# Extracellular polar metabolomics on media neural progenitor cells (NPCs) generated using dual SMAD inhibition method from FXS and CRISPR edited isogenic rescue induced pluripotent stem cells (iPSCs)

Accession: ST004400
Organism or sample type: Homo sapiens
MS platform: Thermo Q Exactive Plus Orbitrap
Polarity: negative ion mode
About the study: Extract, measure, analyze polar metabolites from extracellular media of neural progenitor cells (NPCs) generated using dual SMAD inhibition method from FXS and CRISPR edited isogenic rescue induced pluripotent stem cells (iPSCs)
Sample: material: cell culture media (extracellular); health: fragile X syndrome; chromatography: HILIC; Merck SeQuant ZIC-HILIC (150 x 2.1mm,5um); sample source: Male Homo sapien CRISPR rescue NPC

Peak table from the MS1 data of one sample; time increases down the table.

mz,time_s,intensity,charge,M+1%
156.056,814,9.8e4,-,-
76.003,814,8.2e4,-,-
181.050,814,6.0e4,-,-
294.888,817,1.1e5,-,-
94.971,817,1.1e5,-,-
107.049,817,6.3e4,-,-
133.050,818,4.5e5,-,-
158.071,818,9.9e4,-,-
117.045,818,7.4e4,-,-
94.975,818,7.3e4,-,-
118.003,818,7.3e4,-,-
79.029,818,6.9e4,-,-
215.093,818,6.2e4,-,-
219.088,818,6.1e4,-,-
180.077,818,6.1e4,-,-
286.912,821,2.4e5,-,-
370.869,821,1.5e5,1,27
110.974,821,8.9e4,-,-
135.029,822,1.5e5,-,-
185.111,822,7.9e4,-,-
115.014,822,6.6e4,-,-
194.939,824,1.2e5,-,-
172.951,824,7.3e4,-,-
102.026,824,6.5e4,-,-
157.030,824,6.2e4,-,-
238.987,825,9.4e4,-,-
134.959,825,9.0e4,-,-
118.903,827,6.5e4,-,-
94.971,828,1.0e5,-,-
94.976,831,1.4e5,-,-
172.949,831,9.3e4,-,-
75.993,831,7.3e4,-,-
76.003,833,9.3e4,-,-
131.044,834,7.0e4,-,-
133.051,835,5.3e5,-,-
158.035,835,1.3e5,-,-
119.060,835,1.1e5,-,-
132.019,835,1.1e5,-,-
137.046,835,1.1e5,-,-
142.040,835,1.0e5,-,-
165.077,835,9.7e4,-,-
211.073,835,9.6e4,-,-
190.061,835,9.5e4,-,-
155.045,835,8.9e4,-,-
97.003,835,7.8e4,-,-
100.003,835,7.6e4,-,-
172.051,835,7.5e4,-,-
180.957,835,7.4e4,-,-
192.077,835,7.2e4,-,-
148.961,835,6.5e4,-,-
94.975,837,1.0e5,-,-
94.003,838,1.8e5,-,-
135.030,838,1.5e5,-,-
138.030,838,1.5e5,-,-
110.043,838,1.2e5,-,-
98.035,838,1.1e5,-,-
151.061,838,1.1e5,-,-
123.030,838,9.0e4,-,-
312.899,838,8.7e4,-,-
176.082,838,7.1e4,-,-
180.077,838,6.8e4,-,-
126.030,838,6.7e4,-,-
220.084,838,6.6e4,-,-
188.093,838,6.6e4,-,-
133.050,840,5.0e5,-,-
108.019,840,5.0e5,-,-
140.045,840,1.4e5,-,-
146.054,840,1.2e5,-,-
191.093,840,9.8e4,-,-
162.030,840,9.7e4,-,-
104.024,840,9.2e4,-,-
84.019,840,8.1e4,-,-
199.073,840,7.6e4,-,-
170.046,840,7.1e4,-,-
117.045,840,6.7e4,-,-
115.050,840,6.6e4,-,-
150.041,840,6.6e4,-,-
215.093,840,6.5e4,-,-
179.034,840,6.1e4,-,-
172.951,841,8.2e4,-,-
135.029,843,1.3e5,-,-
223.933,844,1.2e5,-,-
152.970,846,6.0e4,-,-
94.971,847,1.2e5,-,-
152.034,847,6.8e4,-,-
94.976,848,1.1e5,-,-
152.071,848,6.4e4,-,-
120.019,850,1.7e5,-,-
147.029,850,1.2e5,-,-
288.909,850,9.9e4,-,-
149.035,850,8.7e4,-,-
218.068,850,8.7e4,-,-
191.093,850,7.8e4,-,-
167.057,850,6.9e4,-,-
153.055,850,6.7e4,-,-
96.959,854,6.6e4,-,-
94.983,857,1.1e5,-,-
135.970,857,6.6e4,-,-
238.128,859,8.4e4,-,-
297.153,861,1.7e5,-,-
140.071,861,7.8e4,-,-
154.050,863,6.8e4,-,-
208.934,864,6.0e5,-,-
76.003,864,9.1e4,-,-
137.046,864,8.4e4,-,-
248.080,864,7.7e4,-,-
131.044,864,6.6e4,-,-
84.019,864,6.6e4,-,-
94.003,866,1.6e5,-,-
76.990,869,9.0e4,-,-
544.847,870,1.7e5,-,-
411.090,870,9.1e4,-,-
172.951,870,6.2e4,-,-
210.931,872,2.4e5,-,-
312.172,872,8.2e4,-,-
209.934,872,7.1e4,-,-
339.200,872,1.7e5,-,-
265.148,873,1.5e5,-,-
135.030,873,1.3e5,-,-
94.982,874,1.1e5,-,-
135.011,876,7.4e4,-,-
212.057,877,6.1e4,-,-
134.041,882,6.9e4,-,-
133.050,885,5.3e5,-,-
135.030,885,1.6e5,-,-
140.045,885,1.4e5,-,-
135.066,885,1.0e5,-,-
172.051,885,9.1e4,-,-
142.040,885,8.7e4,-,-
180.077,885,7.9e4,-,-
199.073,885,7.4e4,-,-
97.003,885,6.8e4,-,-
117.045,885,6.5e4,-,-
115.029,885,6.4e4,-,-
135.970,885,6.2e4,-,-
137.071,885,6.2e4,-,-
94.003,886,1.7e5,-,-
89.013,886,1.1e5,-,-
203.093,886,8.8e4,-,-
76.003,886,8.6e4,-,-
137.046,886,8.5e4,-,-
84.019,886,8.3e4,-,-
155.035,886,8.2e4,-,-
190.061,886,7.4e4,-,-
182.046,886,6.4e4,-,-
189.041,886,6.1e4,-,-
94.040,886,6.1e4,-,-
153.066,886,6.0e4,-,-
218.068,886,6.0e4,-,-
118.021,890,6.8e4,-,-
95.012,892,1.2e5,-,-
180.066,892,6.6e4,-,-
91.039,893,6.3e4,-,-
93.000,893,6.0e4,-,-
135.030,895,1.6e5,-,-
94.982,896,1.4e5,-,-
133.050,901,6.2e5,-,-
147.030,901,1.7e5,-,-
156.056,901,1.6e5,-,-
190.061,901,1.2e5,-,-
155.035,901,1.1e5,-,-
118.003,901,1.0e5,-,-
170.046,901,9.8e4,-,-
174.041,901,9.3e4,-,-
182.046,901,8.6e4,-,-
215.093,901,8.4e4,-,-
238.073,901,6.7e4,-,-
256.084,901,6.4e4,-,-
93.044,901,6.1e4,-,-
76.990,902,8.0e4,-,-
317.849,903,6.7e4,-,-
74.992,905,3.6e5,-,-
135.030,905,1.5e5,-,-
89.013,905,1.4e5,-,-
203.093,905,1.2e5,-,-
180.077,905,7.9e4,-,-
79.029,905,7.7e4,-,-
640.835,908,1.5e5,-,-
134.959,908,6.3e4,-,-
126.018,909,6.7e4,-,-
94.976,912,1.1e5,-,-
318.848,914,1.3e5,-,-
196.909,914,6.4e4,-,-
152.034,914,6.0e4,-,-
123.901,915,1.5e5,-,-
94.971,915,1.0e5,-,-
320.851,915,6.4e4,-,-
311.169,916,4.3e5,-,-
316.847,916,1.2e5,-,-
326.188,916,8.1e4,-,-
111.044,916,7.0e4,-,-
135.030,919,2.3e5,-,-
158.071,919,1.0e5,-,-
167.045,919,6.5e4,-,-
192.077,919,6.2e4,-,-
131.044,919,6.1e4,-,-
133.051,921,4.8e5,-,-
199.073,921,1.1e5,-,-
79.029,921,9.7e4,-,-
191.093,921,9.5e4,-,-
154.061,921,9.2e4,-,-
114.935,921,8.8e4,-,-
215.093,921,7.8e4,-,-
141.066,922,9.5e4,-,-
74.992,924,3.4e5,-,-
254.884,924,8.3e4,-,-
133.050,925,4.8e5,-,-
105.935,925,1.3e5,-,-
123.030,925,9.9e4,-,-
94.976,925,9.0e4,-,-
180.077,925,8.2e4,-,-
185.111,925,6.5e4,-,-
135.030,927,2.1e5,-,-
147.030,927,1.4e5,-,-
94.982,927,1.1e5,-,-
76.003,927,1.0e5,-,-
176.082,927,9.4e4,-,-
104.024,927,9.2e4,-,-
117.045,927,9.1e4,-,-
126.030,927,8.9e4,-,-
84.019,927,8.5e4,-,-
97.003,927,8.0e4,-,-
94.040,927,7.9e4,-,-
188.093,927,6.5e4,-,-
167.057,927,6.2e4,-,-
123.038,927,6.1e4,-,-
133.050,929,4.9e5,-,-
74.992,934,3.4e5,-,-
94.982,934,9.9e4,-,-
272.894,934,6.4e4,-,-
181.050,937,6.8e4,-,-
133.050,938,5.6e5,-,-
466.870,938,4.3e5,-,-
94.003,938,2.2e5,-,-
135.030,938,1.7e5,-,-
135.066,938,1.3e5,-,-
137.046,938,1.2e5,-,-
98.035,938,1.1e5,-,-
172.051,938,1.0e5,-,-
165.077,938,1.0e5,-,-
190.061,938,1.0e5,-,-
118.003,938,1.0e5,-,-
218.068,938,9.2e4,-,-
155.035,938,8.4e4,-,-
79.029,938,8.0e4,-,-
149.054,938,7.8e4,-,-
96.959,938,7.6e4,-,-
189.041,938,7.3e4,-,-
192.077,938,7.0e4,-,-
94.040,938,6.8e4,-,-
167.045,938,6.4e4,-,-
141.029,938,6.4e4,-,-
72.008,938,6.3e4,-,-
564.855,938,2.0e5,-,-
76.003,940,9.1e4,-,-
152.071,941,7.8e4,-,-
325.185,941,4.0e5,-,-
499.150,944,7.1e4,-,-
562.858,947,8.1e5,-,-
118.903,947,6.6e4,-,-
107.933,948,6.1e4,-,-
137.939,950,4.1e5,-,-
139.006,950,2.4e5,-,-
102.026,950,6.8e4,-,-
485.134,950,7.3e4,-,-
563.857,951,2.5e5,-,-
110.974,953,8.0e4,-,-
219.088,954,7.2e4,-,-
163.049,954,6.2e4,-,-
487.876,956,1.5e5,-,-
203.093,960,6.8e4,-,-
141.029,961,6.4e4,-,-
194.914,966,6.1e4,-,-
194.896,970,7.2e4,-,-
176.082,970,6.4e4,-,-
155.958,970,6.1e4,-,-
147.030,971,1.3e5,-,-
149.054,971,7.8e4,-,-
155.035,971,6.0e4,-,-
137.071,971,6.0e4,-,-
194.914,973,8.1e4,-,-
84.019,976,1.1e5,-,-
94.983,976,9.6e4,-,-
168.041,976,8.7e4,-,-
94.040,976,8.6e4,-,-
180.077,976,7.6e4,-,-
76.003,976,7.4e4,-,-
127.014,976,6.2e4,-,-
115.050,976,6.0e4,-,-
194.896,979,9.1e4,-,-
134.042,979,6.2e4,-,-
116.924,979,6.1e4,-,-
91.039,982,6.2e4,-,-
94.976,984,8.7e4,-,-
